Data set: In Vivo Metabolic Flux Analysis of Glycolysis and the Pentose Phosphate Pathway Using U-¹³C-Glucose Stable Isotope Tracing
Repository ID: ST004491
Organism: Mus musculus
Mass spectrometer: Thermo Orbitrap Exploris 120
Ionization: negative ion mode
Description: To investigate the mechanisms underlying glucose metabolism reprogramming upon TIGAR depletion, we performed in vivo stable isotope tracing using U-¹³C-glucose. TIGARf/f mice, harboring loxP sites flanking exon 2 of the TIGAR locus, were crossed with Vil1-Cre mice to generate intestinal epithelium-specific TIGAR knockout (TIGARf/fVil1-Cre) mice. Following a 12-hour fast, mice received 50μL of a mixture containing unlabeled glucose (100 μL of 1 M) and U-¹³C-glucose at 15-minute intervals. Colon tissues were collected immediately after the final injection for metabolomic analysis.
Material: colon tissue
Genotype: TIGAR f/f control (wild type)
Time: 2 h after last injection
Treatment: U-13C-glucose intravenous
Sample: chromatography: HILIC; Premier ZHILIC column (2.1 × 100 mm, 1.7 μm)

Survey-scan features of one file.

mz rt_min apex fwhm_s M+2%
88.0404 2.28 3.0e5 9 -
378.1205 2.28 2.5e6 3 -
283.1639 2.28 1.3e6 2 -
272.0990 2.28 1.1e6 4 16
265.0366 2.28 6.0e5 5 -
377.1228 2.28 5.8e5 3 -
306.0493 2.28 5.4e5 4 43
448.1963 2.28 3.8e5 2 -
299.1379 2.28 3.6e5 2 -
317.1017 2.28 2.8e5 3 45
449.1939 2.28 1.4e6 2 -
294.1559 2.28 8.9e5 2 -
168.9894 2.28 4.6e5 5 -
343.1724 2.28 4.1e5 2 14
134.0472 2.28 3.5e5 10 -
247.0260 2.29 3.5e5 5 -
396.2180 2.29 2.9e5 10 -
293.1754 2.29 3.7e5 4 -
231.1350 2.30 7.9e5 2 -
142.9986 2.30 6.0e5 3 -
166.0179 2.30 5.1e5 1 -
73.0295 2.30 3.0e5 12 -
187.1088 2.30 2.8e5 2 -
354.0761 2.30 2.8e5 3 -
163.0612 2.31 1.5e6 2 -
223.0823 2.31 9.5e5 3 -
160.9359 2.31 8.9e5 1 -
159.9392 2.31 4.7e5 2 -
114.9493 2.31 3.7e5 2 -
225.0075 2.31 2.5e5 2 -
163.0612 2.31 1.4e6 2 -
199.0379 2.31 2.6e5 2 -
166.0179 2.32 1.5e6 2 5
262.9865 2.32 5.3e5 2 -
155.0462 2.32 3.3e5 1 -
142.9249 2.32 3.3e5 2 -
173.0091 2.33 4.9e5 6 -
189.0339 2.33 4.7e5 2 -
168.9894 2.33 4.4e5 5 -
114.9493 2.33 4.1e5 1 -
159.9392 2.33 7.0e5 2 -
155.0462 2.33 3.4e5 2 -
142.9250 2.34 4.6e5 6 -
243.0180 2.35 8.7e5 3 5
189.0339 2.35 3.9e5 2 -
159.9392 2.35 7.9e5 4 -
114.9341 2.35 5.9e5 6 -
118.9269 2.35 3.0e5 4 -
88.0404 2.36 2.7e5 3 -
134.8947 2.37 7.3e5 3 -
226.9964 2.37 5.2e5 12 37
99.0088 2.37 2.9e5 12 -
195.9058 2.38 4.7e5 17 -
118.9269 2.38 3.5e5 7 -
142.9986 2.38 2.8e5 4 -
89.0244 2.38 9.8e5 3 -
85.0043 2.38 3.8e5 32 -
154.9474 2.39 3.1e5 8 -
242.0782 2.39 2.1e6 3 -
132.0125 2.39 4.5e5 2 6
170.8332 2.39 4.1e5 5 -
109.0407 2.39 3.8e5 3 -
173.0091 2.39 3.3e5 1 -
359.0156 2.39 2.7e5 5 -
190.0180 2.39 2.6e5 2 -
114.9493 2.40 3.6e5 2 -
168.8362 2.41 3.0e5 5 -
224.9067 2.41 2.6e5 7 -
161.9356 2.41 2.6e5 19 -
134.0472 2.42 3.0e5 4 -
170.8332 2.42 5.9e5 5 -
114.9493 2.42 3.9e5 2 -
142.9249 2.42 4.7e5 5 -
160.9355 2.43 2.0e6 15 -
159.9392 2.43 7.9e5 3 -
163.8403 2.43 2.8e5 10 -
168.9894 2.45 4.3e5 13 -
97.0043 2.46 4.5e5 1 -
94.9808 2.46 4.7e5 2 -
173.0091 2.46 3.1e5 7 -
203.0826 2.47 2.4e6 4 -
238.9128 2.47 6.9e5 17 -
265.1479 2.47 6.4e5 17 -
272.0990 2.47 5.8e5 4 14
378.1206 2.47 3.2e5 3 -
196.0285 2.47 1.6e6 2 5
97.0043 2.47 5.7e5 2 -
199.0386 2.47 3.8e5 2 -
88.0404 2.47 2.8e5 9 -
345.0488 2.47 2.5e5 3 -
117.9287 2.47 1.3e6 17 -
307.0472 2.47 6.2e5 5 -
114.0309 2.47 6.1e5 3 -
258.9582 2.47 4.7e5 4 -
127.9989 2.47 3.4e5 1 -
476.1434 2.47 3.3e5 2 -
99.9258 2.47 3.0e5 20 -
100.9336 2.47 2.7e5 4 -
344.0510 2.48 5.4e5 3 45
260.9553 2.48 3.2e5 4 -
273.9754 2.48 2.6e5 3 -
114.9341 2.48 5.6e5 10 -
118.9269 2.48 3.5e5 6 -
111.0200 2.49 6.4e5 3 -
127.9990 2.49 4.8e5 2 -
100.9880 2.49 2.8e5 3 -
71.0138 2.50 7.0e5 3 -
134.0472 2.50 3.6e5 8 -
325.1076 2.50 2.5e5 3 -
158.9391 2.50 2.6e6 21 -
136.8917 2.50 3.7e5 14 -
217.0354 2.50 2.5e5 3 -
240.8708 2.51 3.2e5 18 -
142.9249 2.52 4.2e5 2 -
165.8373 2.52 2.8e5 3 -
134.8947 2.52 1.1e6 15 -
216.8538 2.52 5.6e5 8 -
304.9791 2.52 2.5e5 17 -
170.8332 2.53 6.9e5 3 -
163.8403 2.53 3.5e5 2 -
165.8373 2.53 3.2e5 1 -
136.8920 2.53 2.7e5 2 -
142.9249 2.53 3.9e5 5 -
159.9392 2.54 7.3e5 6 -
141.0170 2.55 8.2e5 23 -
191.0197 2.55 4.8e5 1 -
377.9851 2.55 2.6e5 18 -
211.9292 2.56 2.7e5 9 -
134.0472 2.56 3.1e5 2 -
256.0594 2.56 2.8e5 4 -
160.9358 2.56 1.4e6 1 -
114.9493 2.56 3.8e5 2 -
99.0087 2.56 2.5e5 6 -
85.0295 2.57 4.5e5 2 -
191.0197 2.58 1.5e6 2 -
85.0295 2.58 6.0e5 3 -
165.8374 2.59 3.1e5 5 -
134.0472 2.59 2.9e5 2 -
117.9287 2.61 9.1e5 3 -
170.8332 2.61 7.6e5 5 -
168.8363 2.61 4.8e5 8 -
172.8302 2.61 4.3e5 8 44
114.9341 2.61 4.0e5 3 -
88.0404 2.61 2.8e5 5 -
145.0506 2.62 6.2e5 2 -
142.9250 2.62 3.5e5 2 -
191.0197 2.62 1.6e6 2 -
160.9357 2.62 1.2e6 1 -
89.0244 2.62 1.2e6 10 -
203.0231 2.63 6.1e5 22 -
88.0404 2.63 4.6e5 1 -
202.0263 2.64 5.5e5 45 -
85.0295 2.64 4.7e5 5 -
168.9893 2.64 4.5e5 4 -
282.0844 2.65 2.5e6 3 6
191.0197 2.65 1.2e6 2 -
268.9410 2.65 3.5e5 3 -
267.9431 2.65 3.4e5 2 -
79.9573 2.65 1.6e6 4 -
134.0472 2.65 3.7e5 3 -
89.0244 2.66 1.3e6 2 -
153.0017 2.66 7.5e5 4 -
88.0404 2.66 6.4e5 5 -
80.9652 2.66 7.0e5 4 -
112.0517 2.66 6.9e5 34 -
191.9838 2.66 6.3e5 18 -
152.9994 2.66 3.5e5 4 -
222.0983 2.66 1.6e6 5 -
203.0231 2.67 6.1e5 7 -
148.0438 2.67 7.2e5 1 -
258.0750 2.67 7.1e5 5 35
160.9358 2.68 1.1e6 1 -
159.9392 2.69 5.7e5 2 -
134.0472 2.69 3.6e5 5 -
194.9058 2.69 3.5e5 1 -
154.0071 2.69 3.0e5 2 -
244.9740 2.69 2.6e5 5 13
191.0198 2.69 9.9e5 4 -
130.0421 2.69 3.2e5 3 -
128.0354 2.70 2.4e6 3 -
325.0037 2.70 5.4e5 5 -
129.0387 2.70 5.3e5 4 -
170.8332 2.70 4.3e5 1 -
302.0732 2.70 2.8e5 4 14
160.0615 2.70 2.7e5 4 -
148.0438 2.70 1.5e6 2 -
99.0088 2.70 3.1e5 12 -
278.9117 2.70 3.0e5 4 -
175.0248 2.70 4.5e5 3 -
114.9493 2.70 4.0e5 4 -
337.0214 2.70 3.7e5 4 -
426.0510 2.70 2.7e5 3 13
148.0438 2.71 1.2e6 2 -
153.0056 2.71 5.2e5 1 -
276.9147 2.71 4.6e5 4 -
290.0555 2.71 4.3e5 5 -
263.9846 2.71 2.6e5 5 -
230.0468 2.72 2.5e5 4 -
134.8947 2.72 1.3e6 6 -
160.9355 2.73 1.4e6 4 -
136.8917 2.73 4.4e5 8 -
114.9493 2.73 4.3e5 4 -
240.8708 2.73 4.0e5 5 -
165.8373 2.73 3.0e5 2 -
238.9128 2.74 4.1e5 5 -
195.9058 2.74 4.0e5 5 -
163.8403 2.74 3.4e5 2 -
129.0194 2.74 9.5e5 2 -
159.9392 2.74 6.5e5 5 -
168.8362 2.74 5.2e5 5 -
99.9258 2.74 3.5e5 8 -
194.9059 2.75 2.3e6 5 -
238.8701 2.75 2.6e5 5 -
160.9357 2.75 1.3e6 1 -
117.9287 2.75 1.1e6 5 -
170.8332 2.75 7.8e5 3 -
142.9249 2.75 3.2e5 6 -
118.9269 2.75 3.1e5 2 -
114.9341 2.76 4.9e5 7 -
172.8302 2.76 4.2e5 5 -
151.0612 2.76 5.6e5 4 -
216.8538 2.76 4.6e5 7 -
134.0472 2.76 3.3e5 10 -
103.0400 2.77 3.9e5 1 -
201.0380 2.78 6.7e5 1 -
191.0553 2.78 6.2e5 1 -
80.9168 2.79 5.5e5 2 -
78.9189 2.79 4.0e5 2 -
100.9336 2.79 1.5e6 3 -
204.0356 2.79 3.2e5 4 -
291.0572 2.80 6.1e5 4 -
146.0823 2.80 2.7e5 3 -
88.0404 2.80 2.1e6 3 -
103.0401 2.80 1.8e6 3 -
224.0224 2.80 1.4e6 2 5
188.0522 2.80 9.2e5 3 -
115.0207 2.80 5.5e5 4 -
243.9680 2.80 4.8e5 4 -
235.9788 2.80 4.1e5 37 -
74.0239 2.80 3.9e5 2 -
233.9580 2.80 3.2e5 5 -
204.0676 2.80 2.8e5 2 -
307.0348 2.80 2.7e5 3 -
217.0120 2.80 2.6e5 4 -
277.0242 2.80 2.5e5 5 -
202.0788 2.80 2.1e6 3 -
221.0123 2.80 2.0e6 2 -
318.0287 2.80 1.7e6 3 -
87.0088 2.80 1.2e6 4 -
238.9837 2.80 1.1e6 4 -
71.0138 2.80 1.0e6 3 -
203.0866 2.80 9.6e5 3 -
237.9859 2.80 7.4e5 4 36
294.0673 2.80 7.1e5 3 16
222.0156 2.80 6.3e5 2 -
201.0576 2.80 5.7e5 3 13
192.0657 2.80 4.7e5 3 -
201.0710 2.80 4.5e5 3 22
223.0190 2.80 3.5e5 2 -
193.0620 2.81 1.5e6 2 -
173.9626 2.81 3.8e5 4 -
174.9547 2.81 2.5e5 5 -
201.0380 2.81 1.1e6 2 -
204.0481 2.81 6.9e5 4 -
246.9781 2.81 3.2e5 4 -
134.8947 2.82 9.4e5 4 -
115.9207 2.82 6.0e5 5 -
236.9769 2.82 5.6e5 54 -
214.9461 2.82 5.1e5 5 -
130.0510 2.82 2.6e5 3 -
165.8374 2.82 5.4e5 7 -
202.0414 2.82 3.0e5 7 -
264.0568 2.82 2.5e5 5 -
163.8403 2.83 5.4e5 6 -
261.0466 2.83 3.7e5 5 -
288.8828 2.83 3.6e5 4 69
114.9341 2.83 3.3e5 4 -
312.8919 2.83 3.3e5 4 -
309.8922 2.83 2.5e5 2 -
310.8912 2.83 2.5e5 4 -
194.9058 2.84 1.6e6 4 -
171.0149 2.84 6.4e5 9 -
204.0481 2.84 6.0e5 3 -
294.8813 2.84 6.0e5 6 42
291.8817 2.84 4.3e5 3 -
204.9652 2.84 4.1e5 5 -
270.9754 2.84 3.7e5 3 -
234.9146 2.84 3.7e5 4 -
162.8934 2.84 3.0e5 31 -
292.8807 2.84 4.1e5 4 -
208.9731 2.84 2.9e5 7 -
205.9631 2.85 8.2e5 8 -
117.9287 2.85 8.0e5 2 -
204.9652 2.85 5.0e5 5 38
181.9186 2.85 4.3e5 6 39
129.0193 2.85 7.6e5 1 -
114.9493 2.85 3.7e5 3 -
171.9469 2.86 3.9e5 5 -
124.9914 2.86 1.3e6 1 -
129.0194 2.87 7.8e5 3 -
142.9986 2.87 5.3e5 4 -
223.0395 2.88 6.9e5 2 5
173.0092 2.88 4.8e5 5 -
99.0088 2.88 2.9e5 6 -
222.0983 2.89 2.0e6 2 -
312.1301 2.89 3.1e5 2 -
160.9359 2.89 6.8e5 2 -
258.0750 2.89 5.2e5 2 38
159.9392 2.90 5.3e5 4 -
170.8332 2.90 3.3e5 1 -
73.0295 2.90 2.9e5 4 -
94.9808 2.90 2.6e5 2 -
160.9355 2.90 1.0e6 1 -
114.9493 2.91 4.1e5 3 -
238.9128 2.92 3.4e5 28 -
163.8403 2.92 7.2e5 1 -
170.8332 2.92 6.1e5 3 -
134.8947 2.92 5.3e5 2 -
168.8362 2.92 4.3e5 3 -
165.8373 2.93 6.4e5 3 -
114.9493 2.93 4.2e5 8 -
103.0401 2.93 2.1e6 2 -
73.0295 2.93 1.7e6 3 -
160.9355 2.93 1.1e6 4 -
163.8403 2.93 7.2e5 5 -
90.0278 2.94 1.0e6 4 -
85.0043 2.94 2.9e5 18 -
134.8947 2.95 6.1e5 3 -
159.9392 2.96 5.4e5 2 -
92.0345 2.97 1.7e6 5 -
134.0472 2.97 2.9e5 1 -
159.9392 2.99 5.6e5 4 -
217.0030 3.01 1.7e6 17 -
141.0170 3.01 1.0e6 15 -
160.9355 3.01 9.2e5 7 -
90.0277 3.01 5.5e5 2 -
139.9846 3.02 1.8e6 3 8
163.8403 3.02 5.5e5 2 -
134.0472 3.02 3.9e5 4 -
85.0043 3.03 2.7e5 10 -
243.0180 3.03 1.5e6 4 4
199.0377 3.03 3.5e5 2 -
293.1798 3.03 2.7e5 12 -
265.1479 3.04 8.3e5 27 -
208.9659 3.04 4.2e5 3 -
244.9426 3.05 1.2e6 4 64
233.0104 3.05 4.6e5 4 -
118.9269 3.05 3.4e5 15 -
293.0316 3.05 1.2e6 4 -
350.0893 3.05 8.7e5 3 -
258.0833 3.05 7.2e5 4 15
326.0450 3.05 4.6e5 2 33
232.0125 3.05 4.2e5 4 -
251.0209 3.05 4.0e5 4 -
268.9871 3.05 4.0e5 4 42
198.0748 3.05 2.5e5 4 -
292.0337 3.06 2.8e5 5 -
92.0345 3.07 1.1e6 2 -
91.0311 3.08 2.9e5 1 -
170.8332 3.09 4.7e5 5 -
165.8373 3.11 6.6e5 6 -
195.9058 3.11 4.4e5 27 -
136.8917 3.11 5.2e5 3 -
162.0561 3.12 1.5e6 2 -
134.8947 3.12 1.4e6 5 -
328.0453 3.12 7.7e5 3 -
314.0188 3.12 4.6e5 2 -
211.0282 3.12 3.2e5 2 -
160.0404 3.12 2.9e5 2 -
296.0082 3.12 1.4e6 2 5
170.8332 3.12 5.1e5 8 -
168.8362 3.12 3.8e5 5 -
129.0194 3.13 7.8e5 4 -
163.8403 3.13 7.4e5 6 -
216.8538 3.13 7.3e5 17 -
165.8373 3.13 6.9e5 2 -
159.9392 3.13 4.9e5 2 -
167.8344 3.13 2.9e5 8 -
189.0405 3.13 1.8e6 2 -
160.9355 3.13 8.1e5 4 -
88.0404 3.14 4.0e5 16 -
218.9583 3.15 3.2e5 16 -
91.0311 3.15 2.4e5 1 -
236.9713 3.15 1.9e6 33 -
165.8373 3.15 5.9e5 1 -
160.9359 3.16 7.1e5 1 -
411.9355 3.16 3.2e5 15 -
191.9838 3.17 8.7e5 32 -
163.8403 3.17 6.2e5 3 -
165.8374 3.17 5.9e5 3 -
159.9392 3.17 5.2e5 4 -
412.9330 3.17 2.6e5 16 -
377.9851 3.17 5.2e5 15 -
87.0087 3.17 4.3e5 2 -
114.9493 3.17 4.1e5 5 -
238.9688 3.17 3.0e5 32 -
343.0724 3.20 3.4e5 3 -
296.0082 3.20 1.2e6 3 -
314.0188 3.20 3.3e5 3 -
87.0087 3.21 9.1e5 3 4
